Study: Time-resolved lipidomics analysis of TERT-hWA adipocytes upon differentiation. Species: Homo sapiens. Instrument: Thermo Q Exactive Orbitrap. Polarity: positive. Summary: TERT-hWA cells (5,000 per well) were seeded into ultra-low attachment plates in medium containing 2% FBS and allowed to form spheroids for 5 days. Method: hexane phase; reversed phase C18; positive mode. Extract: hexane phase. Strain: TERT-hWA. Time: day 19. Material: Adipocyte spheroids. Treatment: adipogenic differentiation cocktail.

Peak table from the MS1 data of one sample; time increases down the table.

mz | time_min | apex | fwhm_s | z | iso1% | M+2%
559.5183 | 23.46 | 1.6e5 | 651 | - | - | -
499.9054 | 23.46 | 5.9e4 | 308 | - | - | -
355.2819 | 23.50 | 6.0e4 | 24 | - | - | -
289.1777 | 23.50 | 4.9e4 | 35 | - | - | -
531.4779 | 23.50 | 3.9e4 | 22 | - | - | -
832.2418 | 23.50 | 3.9e4 | 38 | - | - | -
927.7796 | 23.59 | 6.7e4 | 13 | - | - | -
666.6882 | 23.59 | 4.5e4 | 132 | - | - | -
283.1757 | 23.59 | 4.5e4 | 16 | - | - | -
379.2525 | 23.59 | 3.8e4 | 27 | - | - | -
334.1864 | 23.59 | 3.8e4 | 19 | - | - | -
310.9133 | 23.64 | 5.6e4 | 32 | - | - | -
334.8374 | 23.64 | 5.2e4 | 122 | - | - | -
672.7784 | 23.64 | 4.4e4 | 54 | - | - | -
538.8006 | 23.68 | 6.2e4 | 292 | - | - | -
674.7755 | 23.68 | 4.4e4 | 67 | - | - | -
330.1702 | 23.68 | 4.2e4 | 16 | - | - | -
604.7908 | 23.73 | 5.7e4 | 257 | - | - | -
430.2442 | 23.77 | 1.0e5 | 294 | - | - | -
287.1473 | 23.77 | 4.2e4 | 37 | - | - | -
986.9126 | 23.81 | 8.1e4 | 16 | 1 | 89 | -
777.8138 | 23.81 | 5.3e4 | 92 | - | - | -
304.1759 | 23.81 | 4.4e4 | 30 | - | - | -
285.9649 | 23.81 | 4.3e4 | 32 | - | - | -
880.8336 | 23.86 | 2.0e5 | 21 | 1 | 63 | -
885.7899 | 23.86 | 1.6e5 | 19 | 1 | 46 | -
336.5681 | 23.86 | 5.0e4 | 67 | - | - | -
507.8601 | 23.86 | 4.6e4 | 112 | - | - | -
271.0332 | 23.90 | 6.1e4 | 240 | - | - | -
323.1471 | 23.90 | 4.7e4 | 81 | - | - | -
516.4272 | 23.90 | 4.6e4 | 59 | - | - | -
297.1688 | 23.90 | 4.1e4 | 24 | - | - | -
965.8521 | 23.95 | 2.3e5 | 22 | 1 | 66 | 24
272.2225 | 23.95 | 5.2e4 | 108 | - | - | -
308.9407 | 23.95 | 4.2e4 | 37 | - | - | -
319.2846 | 23.99 | 4.9e4 | 145 | - | - | -
429.8441 | 24.08 | 4.5e4 | 132 | - | - | -
317.1361 | 24.08 | 4.3e4 | 29 | - | - | -
284.2223 | 24.08 | 3.7e4 | 21 | - | - | -
571.4358 | 24.13 | 6.0e4 | 230 | - | - | -
311.1843 | 24.13 | 4.2e4 | 16 | - | - | -
832.2417 | 24.13 | 4.0e4 | 35 | - | - | -
332.3315 | 24.17 | 5.4e4 | 206 | - | - | -
777.8134 | 24.17 | 5.1e4 | 111 | - | - | -
311.2206 | 24.17 | 4.1e4 | 38 | - | - | -
289.1415 | 24.17 | 4.0e4 | 21 | - | - | -
270.9780 | 24.22 | 6.4e4 | 367 | - | - | -
328.2485 | 24.22 | 4.7e4 | 22 | - | - | -
310.9133 | 24.22 | 4.2e4 | 59 | - | - | -
327.1784 | 24.22 | 3.8e4 | 22 | - | - | -
271.1893 | 24.26 | 4.9e4 | 91 | - | - | -
356.3892 | 24.26 | 4.3e4 | 30 | - | - | -
454.2934 | 24.31 | 6.5e4 | 191 | - | - | -
263.6847 | 24.31 | 5.3e4 | 43 | - | - | -
274.1885 | 24.31 | 4.2e4 | 64 | - | - | -
322.2229 | 24.31 | 3.8e4 | 27 | - | - | -
456.2306 | 24.31 | 3.4e4 | 19 | - | - | -
326.3421 | 24.35 | 5.4e4 | 130 | - | - | -
594.6027 | 24.35 | 4.9e4 | 83 | - | - | -
316.2122 | 24.35 | 4.3e4 | 13 | - | - | -
341.2671 | 24.35 | 4.3e4 | 35 | - | - | -
702.5373 | 24.35 | 3.9e4 | 22 | - | - | -
701.2563 | 24.35 | 3.9e4 | 38 | - | - | -
751.5633 | 24.35 | 3.9e4 | 46 | - | - | -
934.8810 | 24.40 | 2.4e5 | 19 | 1 | 68 | -
939.8365 | 24.40 | 1.8e5 | 16 | 1 | 70 | -
266.1967 | 24.40 | 4.2e4 | 16 | - | - | -
406.7860 | 24.44 | 5.0e4 | 27 | - | - | -
257.1750 | 24.44 | 4.1e4 | 59 | - | - | -
368.2649 | 24.49 | 4.9e4 | 100 | - | - | -
317.1360 | 24.49 | 4.4e4 | 38 | - | - | -
315.1498 | 24.49 | 4.2e4 | 32 | - | - | -
260.1496 | 24.49 | 4.2e4 | 66 | - | - | -
330.1700 | 24.53 | 4.6e4 | 53 | - | - | -
334.1863 | 24.53 | 4.5e4 | 38 | - | - | -
570.4373 | 24.58 | 2.2e5 | 278 | - | - | -
283.1156 | 24.58 | 4.8e4 | 96 | - | - | -
310.2006 | 24.58 | 4.4e4 | 64 | - | - | -
558.8577 | 24.62 | 1.1e5 | 364 | - | - | -
641.8386 | 24.62 | 8.6e4 | 372 | - | - | -
355.2819 | 24.62 | 5.0e4 | 88 | - | - | -
363.3109 | 24.62 | 4.1e4 | 29 | - | - | -
304.1758 | 24.67 | 4.2e4 | 45 | - | - | -
284.2223 | 24.71 | 4.2e4 | 45 | - | - | -
356.3890 | 24.75 | 4.4e4 | 71 | - | - | -
349.2367 | 24.75 | 3.8e4 | 19 | - | - | -
616.8164 | 24.80 | 9.2e4 | 356 | - | - | -
988.9281 | 24.80 | 6.5e4 | 16 | - | - | -
908.8656 | 24.85 | 6.3e4 | 27 | - | - | -
434.7808 | 24.93 | 4.7e4 | 82 | - | - | -
336.2020 | 24.93 | 4.6e4 | 45 | - | - | -
297.1314 | 24.93 | 4.4e4 | 21 | - | - | -
699.7969 | 24.93 | 4.4e4 | 59 | - | - | -
339.1419 | 24.98 | 4.5e4 | 18 | - | - | -
463.1314 | 25.02 | 4.8e4 | 120 | - | - | -
311.2948 | 25.02 | 4.3e4 | 61 | - | - | -
674.7752 | 25.06 | 4.3e4 | 50 | - | - | -
762.8211 | 25.11 | 4.8e4 | 24 | - | - | -
266.1966 | 25.11 | 4.4e4 | 32 | - | - | -
536.8036 | 25.20 | 6.9e4 | 326 | - | - | -
409.9184 | 25.20 | 3.9e4 | 37 | - | - | -
962.9119 | 25.24 | 1.2e5 | 18 | 1 | 75 | -
967.8680 | 25.24 | 9.8e4 | 13 | 1 | 66 | -
272.2224 | 25.24 | 5.3e4 | 140 | - | - | -
402.3583 | 25.24 | 4.6e4 | 200 | - | - | -
256.0795 | 25.24 | 4.3e4 | 29 | - | - | -
439.8725 | 25.28 | 5.5e4 | 294 | - | - | -
289.1413 | 25.33 | 4.6e4 | 18 | - | - | -
606.7878 | 25.37 | 5.3e4 | 240 | - | - | -
497.8313 | 25.37 | 5.3e4 | 34 | - | - | -
539.1642 | 25.41 | 3.9e4 | 31 | - | - | -
389.3465 | 25.46 | 4.5e4 | 31 | - | - | -
568.3256 | 25.46 | 4.3e4 | 197 | - | - | -
264.8528 | 25.46 | 3.7e4 | 21 | - | - | -
538.1451 | 25.50 | 4.3e4 | 31 | - | - | -
519.3609 | 25.50 | 3.7e4 | 29 | - | - | -
276.2174 | 25.55 | 5.6e4 | 163 | - | - | -
291.1938 | 25.55 | 5.3e4 | 233 | - | - | -
429.3195 | 25.59 | 5.1e4 | 61 | - | - | -
936.8963 | 25.59 | 5.0e4 | 13 | - | - | -
702.5368 | 25.59 | 4.8e4 | 66 | - | - | -
355.2895 | 25.59 | 4.4e4 | 24 | - | - | -
309.1313 | 25.59 | 3.8e4 | 24 | - | - | -
359.2408 | 25.63 | 1.1e5 | 380 | - | - | -
680.8670 | 25.63 | 5.2e4 | 111 | - | - | -
325.2208 | 25.63 | 4.4e4 | 18 | - | - | -
322.2228 | 25.63 | 4.4e4 | 66 | - | - | -
329.2304 | 25.63 | 3.6e4 | 26 | - | - | -
263.6846 | 25.68 | 5.9e4 | 39 | - | - | -
357.9192 | 25.68 | 4.8e4 | 34 | - | - | -
327.1784 | 25.68 | 4.5e4 | 55 | - | - | -
263.1637 | 25.68 | 4.4e4 | 26 | - | - | -
415.3167 | 25.72 | 4.1e4 | 26 | - | - | -
289.1777 | 25.77 | 5.4e4 | 165 | - | - | -
832.2414 | 25.77 | 4.4e4 | 68 | - | - | -
400.8280 | 25.81 | 9.5e4 | 649 | - | - | -
322.2956 | 25.81 | 4.7e4 | 24 | - | - | -
297.2792 | 25.81 | 4.6e4 | 26 | - | - | -
751.5627 | 25.85 | 4.7e4 | 74 | - | - | -
309.1678 | 25.90 | 5.3e4 | 183 | - | - | -
385.2921 | 25.90 | 4.7e4 | 37 | - | - | -
287.1474 | 25.90 | 4.6e4 | 24 | - | - | -
413.3231 | 25.90 | 4.5e4 | 29 | - | - | -
320.2434 | 25.94 | 5.3e4 | 116 | - | - | -
336.2021 | 25.94 | 5.0e4 | 26 | - | - | -
256.0796 | 25.94 | 4.1e4 | 16 | - | - | -
567.5744 | 25.94 | 3.7e4 | 32 | - | - | -
585.3762 | 25.98 | 4.3e4 | 56 | - | - | -
339.1418 | 26.03 | 4.8e4 | 45 | - | - | -
281.2109 | 26.03 | 4.3e4 | 32 | - | - | -
694.8325 | 26.03 | 4.1e4 | 32 | - | - | -
429.3193 | 26.07 | 5.6e4 | 48 | - | - | -
670.8386 | 26.07 | 5.0e4 | 116 | - | - | -
317.1361 | 26.07 | 4.3e4 | 61 | - | - | -
379.2527 | 26.07 | 4.2e4 | 18 | - | - | -
462.1472 | 26.12 | 7.0e4 | 169 | - | - | -
612.8795 | 26.12 | 6.8e4 | 262 | - | - | -
356.3891 | 26.12 | 3.9e4 | 13 | - | - | -
422.3268 | 26.16 | 1.2e5 | 649 | - | - | -
277.1781 | 26.16 | 5.5e4 | 232 | - | - | -
310.2006 | 26.16 | 5.4e4 | 66 | - | - | -
409.9185 | 26.21 | 4.2e4 | 43 | - | - | -
371.8851 | 26.25 | 5.1e4 | 289 | - | - | -
553.1986 | 26.25 | 4.6e4 | 16 | - | - | -
470.3334 | 26.30 | 5.2e4 | 194 | - | - | -
332.3315 | 26.38 | 4.8e4 | 32 | - | - | -
270.1123 | 26.38 | 4.3e4 | 32 | - | - | -
330.2640 | 26.38 | 4.2e4 | 29 | - | - | -
279.1938 | 26.38 | 3.7e4 | 43 | - | - | -
555.1772 | 26.43 | 4.7e4 | 40 | - | - | -
497.8311 | 26.43 | 4.3e4 | 19 | - | - | -
343.1732 | 26.47 | 4.1e4 | 32 | - | - | -
293.2095 | 26.52 | 7.2e4 | 641 | - | - | -
432.2813 | 26.52 | 4.5e4 | 116 | - | - | -
336.2022 | 26.56 | 4.0e4 | 19 | - | - | -
286.2744 | 26.56 | 3.8e4 | 21 | - | - | -
563.8223 | 26.61 | 6.4e4 | 294 | - | - | -
309.1313 | 26.61 | 5.2e4 | 40 | - | - | -
341.0940 | 26.61 | 4.1e4 | 37 | - | - | -
562.5206 | 26.65 | 9.1e4 | 622 | - | - | -
773.2755 | 26.65 | 5.6e4 | 381 | - | - | -
310.2006 | 26.65 | 4.8e4 | 11 | - | - | -
356.3891 | 26.65 | 4.2e4 | 16 | - | - | -
304.1758 | 26.70 | 5.4e4 | 74 | - | - | -
316.2121 | 26.74 | 5.4e4 | 106 | - | - | -
322.2229 | 26.74 | 4.8e4 | 27 | - | - | -
283.1755 | 26.74 | 4.7e4 | 146 | - | - | -
520.4374 | 26.74 | 4.3e4 | 29 | - | - | -
381.3411 | 26.78 | 6.3e4 | 447 | - | - | -
260.1496 | 26.78 | 5.2e4 | 90 | - | - | -
364.2339 | 26.78 | 4.1e4 | 21 | - | - | -
332.8402 | 26.83 | 7.8e4 | 573 | - | - | -
626.2373 | 26.83 | 7.7e4 | 721 | - | - | -
583.3784 | 26.83 | 5.6e4 | 64 | - | - | -
832.2416 | 26.83 | 5.3e4 | 138 | - | - | -
387.1362 | 26.83 | 4.0e4 | 16 | - | - | -
285.2061 | 26.83 | 3.9e4 | 21 | - | - | -
379.2533 | 26.87 | 5.2e4 | 34 | - | - | -
352.2340 | 26.87 | 5.1e4 | 103 | - | - | -
311.2947 | 26.87 | 5.0e4 | 85 | - | - | -
